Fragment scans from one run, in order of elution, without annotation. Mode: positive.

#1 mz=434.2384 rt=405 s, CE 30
88.1120|100%
59.0606|73%
264.1822|64%
326.7666|64%
409.4586|55%

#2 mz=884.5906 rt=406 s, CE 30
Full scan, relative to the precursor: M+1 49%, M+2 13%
184.0732|100%

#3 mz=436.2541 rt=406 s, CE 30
149.0232|100%
167.0342|16%
337.0426|14%
239.1051|13%

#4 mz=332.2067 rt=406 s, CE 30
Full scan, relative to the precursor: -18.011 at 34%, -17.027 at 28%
88.1116|100%
169.0858|75%
70.7802|55%
208.2702|54%
119.3055|52%
88.3764|50%
54.9786|46%

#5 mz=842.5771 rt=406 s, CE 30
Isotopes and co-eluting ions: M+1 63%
184.0732|100%
659.4662|30%
783.4631|10%
451.7411|5%
784.4613|5%
185.0775|4%
125.0001|4%

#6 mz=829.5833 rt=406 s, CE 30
184.0732|100%
185.0765|26%
186.0776|15%
219.1732|5%

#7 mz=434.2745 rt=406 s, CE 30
149.0240|100%
88.1122|86%
143.0943|77%
272.7813|76%
74.0965|74%
78.9337|70%
88.0724|68%

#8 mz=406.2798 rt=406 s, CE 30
88.1122|100%
58.6865|51%
69.9258|49%

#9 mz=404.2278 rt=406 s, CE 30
88.1121|100%
149.2773|40%
74.5091|34%
110.7992|32%
73.3847|32%
77.8351|32%
61.5056|30%

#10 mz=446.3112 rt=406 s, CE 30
88.1117|100%
102.1275|63%
296.8012|45%
91.0503|43%

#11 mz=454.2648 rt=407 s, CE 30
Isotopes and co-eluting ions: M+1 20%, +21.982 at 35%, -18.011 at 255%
62.5873|100%
69.4345|97%
235.4888|93%

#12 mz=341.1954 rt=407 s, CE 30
178.1939|100%
81.8716|92%
60.1002|87%
53.8821|85%

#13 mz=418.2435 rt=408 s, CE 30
123.0807|100%
318.6865|89%
113.0594|86%
59.0602|83%
409.6655|78%
305.1810|77%
215.9901|76%
99.0436|75%
88.1116|74%
151.8302|70%

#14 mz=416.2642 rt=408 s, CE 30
88.1120|100%
119.0847|48%
133.0218|31%
53.9891|30%

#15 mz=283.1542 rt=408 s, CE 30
283.1502|100%
60.6419|88%
207.0512|81%
197.6869|78%
74.8508|77%
110.8138|74%

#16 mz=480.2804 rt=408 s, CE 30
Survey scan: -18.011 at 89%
191.2557|100%
51.7768|97%
88.1118|93%
196.4941|93%
64.6708|90%

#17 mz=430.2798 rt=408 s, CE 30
88.1121|100%
94.9238|46%
346.8658|37%
361.0426|37%

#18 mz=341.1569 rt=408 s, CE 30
209.0791|100%
341.1614|97%
56.0429|95%
321.1474|81%

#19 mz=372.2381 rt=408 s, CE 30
88.1121|100%
101.9119|43%
65.2464|39%

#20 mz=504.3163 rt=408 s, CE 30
88.1119|100%
487.8355|66%
59.0604|63%
95.3946|58%
304.5044|55%

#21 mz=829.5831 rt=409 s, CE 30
184.0731|100%
185.0771|4%

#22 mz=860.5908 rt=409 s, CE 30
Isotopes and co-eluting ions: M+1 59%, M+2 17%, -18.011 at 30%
184.0732|100%
802.5432|5%

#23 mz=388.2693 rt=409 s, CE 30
88.1121|100%
344.2577|26%
53.3929|25%
53.6666|24%
57.3048|24%
247.0988|24%
58.5555|23%
172.6802|22%

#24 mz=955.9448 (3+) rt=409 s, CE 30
955.9487|100%
216.1225|36%
285.1825|16%
202.1076|15%
485.2853|13%
1341.8407|12%
567.3656|10%
1284.8262|10%
284.1856|10%
675.4268|9%
617.9102|8%
1435.9105|8%
817.5323|8%
768.4692|8%
533.8350|7%
884.5733|7%
385.2701|7%
533.3337|7%

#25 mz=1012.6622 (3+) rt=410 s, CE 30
1012.6632|100%
911.9370|22%
617.9086|17%
868.5616|15%
884.2344|15%
385.2722|13%
759.4962|12%
1425.9158|11%
285.1839|10%
759.9951|9%
768.4583|9%
1451.3969|9%
1024.7277|8%

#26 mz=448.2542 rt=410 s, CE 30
88.1120|100%
97.0648|43%
132.0647|33%
101.0598|29%

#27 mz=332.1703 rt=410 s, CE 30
169.0868|100%
72.0137|65%
86.4987|60%
90.8235|58%
91.7670|53%

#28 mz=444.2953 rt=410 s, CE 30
88.1119|100%
67.3127|56%
121.2057|50%
52.1327|48%
178.4299|46%
92.8270|43%
389.2266|42%

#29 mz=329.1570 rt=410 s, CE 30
211.9874|100%
66.4751|90%

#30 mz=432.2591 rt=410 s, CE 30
88.1120|100%
238.8096|24%
51.4202|22%
343.2584|21%
67.4312|20%
139.5694|20%
76.3475|20%

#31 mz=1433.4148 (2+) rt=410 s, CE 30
1433.4216|100%
285.1803|20%
216.1215|16%
202.1075|13%
385.2696|10%
298.2027|8%
367.2609|8%
782.4849|7%
499.3026|7%
284.1850|6%
668.4457|6%
2399.5332|6%
581.3776|6%
485.2799|6%
467.3513|5%
1241.2888|5%
750.5275|5%
1084.2268|4%

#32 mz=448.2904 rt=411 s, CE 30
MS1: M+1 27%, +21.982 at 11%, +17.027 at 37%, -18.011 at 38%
88.1119|100%
231.2405|19%
99.0439|17%
97.0645|17%

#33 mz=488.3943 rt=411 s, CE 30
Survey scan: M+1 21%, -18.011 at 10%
88.1121|100%
275.0758|53%
87.9228|46%
119.9545|45%
265.8482|43%

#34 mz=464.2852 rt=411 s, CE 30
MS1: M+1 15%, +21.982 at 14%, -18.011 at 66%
84.1054|100%
56.1249|92%
76.1391|86%
52.7199|79%

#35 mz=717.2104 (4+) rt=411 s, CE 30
717.2112|100%
216.1231|26%
202.1082|23%
284.1862|16%
285.1854|16%
485.2884|16%
334.7285|15%
663.4363|13%
567.3642|13%
601.3933|13%
663.9385|12%
426.2778|11%
1058.1567|11%
367.2625|11%
768.4742|11%
432.7846|10%
476.3204|10%
869.5565|10%

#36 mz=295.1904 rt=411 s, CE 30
123.0808|100%
102.2282|90%
92.5601|76%
97.3788|75%
120.3238|74%
75.6461|73%
80.5198|65%

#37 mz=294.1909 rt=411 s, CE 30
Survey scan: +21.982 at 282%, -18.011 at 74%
118.5764|100%
91.8243|93%
70.5616|91%
64.3276|82%

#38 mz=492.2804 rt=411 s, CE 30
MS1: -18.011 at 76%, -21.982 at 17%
102.1277|100%
59.0603|51%
395.3316|49%
233.7989|48%
484.1899|47%
319.7705|43%

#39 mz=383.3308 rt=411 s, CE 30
383.3275|100%
133.0768|89%
100.1122|67%
71.0850|22%

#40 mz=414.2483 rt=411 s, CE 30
88.1121|100%
119.0859|63%
103.9429|57%
373.2954|52%

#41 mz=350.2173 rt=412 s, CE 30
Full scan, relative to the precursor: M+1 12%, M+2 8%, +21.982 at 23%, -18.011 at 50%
81.6337|100%
281.6796|93%
75.4307|89%
77.0530|87%

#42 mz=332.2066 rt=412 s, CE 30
54.5026|100%
112.8687|97%
99.3329|96%
53.2222|95%
74.6396|89%
149.8924|84%

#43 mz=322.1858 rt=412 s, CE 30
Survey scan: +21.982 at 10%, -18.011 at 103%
90.9449|100%
60.9211|89%
143.9232|84%
57.9763|81%
89.9700|78%
235.0135|74%

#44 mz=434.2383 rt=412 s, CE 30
88.1116|100%
59.0604|82%
97.0643|76%
127.9371|69%
418.8740|69%

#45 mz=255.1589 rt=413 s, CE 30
109.1012|100%
121.1014|70%
111.0437|63%
162.2617|58%
207.7473|56%
124.1793|55%
69.5234|54%
87.1407|52%

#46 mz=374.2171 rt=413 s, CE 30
88.1120|100%
104.0175|44%
74.0962|43%
195.8120|39%
105.0634|39%
203.7934|38%
263.9905|37%
293.9326|36%

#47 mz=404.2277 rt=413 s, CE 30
88.1123|100%
97.0656|48%
280.7309|40%
51.9267|37%

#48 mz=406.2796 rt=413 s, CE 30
327.3230|100%
59.5203|94%
127.8104|93%
94.9199|93%
62.0823|92%

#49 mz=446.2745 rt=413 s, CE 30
386.3411|100%
88.1120|31%
127.0740|14%
240.1924|13%

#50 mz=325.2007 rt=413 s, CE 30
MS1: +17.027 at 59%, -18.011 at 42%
272.2863|100%
208.1237|97%
303.8911|96%
124.8279|95%
76.9143|93%
293.2858|91%
223.1493|91%
113.0592|90%
105.0005|90%
50.0242|88%
136.1540|87%
57.0545|87%
62.0163|85%
121.1012|85%
276.1571|85%
111.0809|83%
120.1562|83%
56.9306|82%

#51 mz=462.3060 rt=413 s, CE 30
102.1272|100%
88.1118|83%
159.0659|74%
314.2539|67%

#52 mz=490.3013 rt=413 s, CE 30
88.1117|100%
190.8366|44%
77.0602|42%
131.0227|41%

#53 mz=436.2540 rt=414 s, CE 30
149.0234|100%
363.2825|17%
62.4596|17%
354.6345|16%
94.4267|16%
94.2077|14%
73.1925|14%
97.0648|13%

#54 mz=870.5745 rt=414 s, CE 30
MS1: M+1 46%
184.0736|100%
643.4701|60%
359.2632|27%
170.0580|26%
93.0705|25%
144.0657|25%

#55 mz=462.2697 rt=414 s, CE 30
88.1117|100%
290.7770|90%
55.0861|87%
230.8461|85%

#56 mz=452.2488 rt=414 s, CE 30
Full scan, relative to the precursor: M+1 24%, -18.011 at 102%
60.0130|100%
93.4399|93%
75.2153|91%
71.4664|90%
95.9753|90%
61.5462|86%

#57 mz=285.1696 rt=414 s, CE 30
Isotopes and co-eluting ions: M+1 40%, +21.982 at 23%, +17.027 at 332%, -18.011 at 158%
57.5546|100%
75.3415|83%
50.3328|82%
52.7180|81%
72.1051|79%

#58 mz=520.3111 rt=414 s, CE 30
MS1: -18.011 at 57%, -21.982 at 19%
88.1118|100%
97.0639|68%
171.1378|61%
403.2814|60%
408.8536|48%
229.9539|48%

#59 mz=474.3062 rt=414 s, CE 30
88.1122|100%
72.7114|67%
160.4380|63%
259.6616|63%
256.9908|52%
109.6629|52%
54.5056|51%
114.7893|49%

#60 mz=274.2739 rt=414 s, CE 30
274.2757|100%
239.1274|33%
193.1234|30%
211.1339|30%
257.1390|28%
113.0593|27%
101.0594|24%
97.0641|22%
59.8918|22%

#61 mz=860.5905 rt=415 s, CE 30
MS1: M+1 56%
184.0731|100%
802.5379|5%

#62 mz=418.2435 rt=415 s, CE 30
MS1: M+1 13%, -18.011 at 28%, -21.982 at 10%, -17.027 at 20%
88.1120|100%
207.9551|85%
386.1741|78%
173.3201|68%
67.6352|62%

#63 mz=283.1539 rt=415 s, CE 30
86.3479|100%
75.1218|94%
103.2180|87%
50.3119|87%
107.1645|83%
133.3413|82%

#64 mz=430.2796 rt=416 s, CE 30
88.1121|100%
153.9689|46%
178.0684|43%
95.9608|39%

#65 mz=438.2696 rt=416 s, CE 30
239.1481|100%
133.0860|76%
258.0242|63%
339.8473|58%
57.9597|51%

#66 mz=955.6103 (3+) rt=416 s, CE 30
955.6219|100%
216.1234|83%
202.1082|54%
617.9059|43%
285.1801|41%
499.3078|38%
1822.0587|35%
1051.6450|35%
461.9030|31%
364.7715|31%
950.6182|30%
1016.9270|30%
659.4496|29%

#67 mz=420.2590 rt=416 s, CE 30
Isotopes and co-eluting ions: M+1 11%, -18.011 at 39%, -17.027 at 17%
59.0604|100%
339.0241|83%
132.9961|79%
341.1808|68%
184.8795|61%
184.9038|58%

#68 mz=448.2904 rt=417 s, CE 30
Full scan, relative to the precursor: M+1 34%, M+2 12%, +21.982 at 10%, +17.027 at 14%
88.1120|100%
59.0605|35%
388.3495|31%
429.9794|26%

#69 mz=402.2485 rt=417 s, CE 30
88.1118|100%
374.8778|36%
53.0755|34%
238.8297|34%

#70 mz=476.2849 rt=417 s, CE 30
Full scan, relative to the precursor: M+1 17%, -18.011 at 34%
158.0832|100%
152.9001|81%
359.8825|79%
83.8764|71%

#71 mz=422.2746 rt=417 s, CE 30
100.5090|100%
68.5023|97%
210.3385|97%
97.4620|92%
109.9963|90%
105.1386|90%
244.5535|89%
95.9121|86%
191.2649|85%

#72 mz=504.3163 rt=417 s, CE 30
88.1121|100%
168.6244|53%
56.1505|49%
72.0736|48%
231.0669|48%

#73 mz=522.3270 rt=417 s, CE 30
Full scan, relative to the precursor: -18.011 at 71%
289.6541|100%
74.3302|98%
346.4886|97%
88.1123|95%
99.0450|84%
306.7178|83%
62.8426|83%
67.2523|82%

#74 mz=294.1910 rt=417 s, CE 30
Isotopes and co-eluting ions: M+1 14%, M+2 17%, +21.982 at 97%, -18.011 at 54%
52.9779|100%
204.8714|90%
257.9785|90%
208.2664|88%

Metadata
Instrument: Thermo Orbitrap ID-X Tribrid
Method: positive mode lipidomics, C18
Run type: pooled QC
Sample: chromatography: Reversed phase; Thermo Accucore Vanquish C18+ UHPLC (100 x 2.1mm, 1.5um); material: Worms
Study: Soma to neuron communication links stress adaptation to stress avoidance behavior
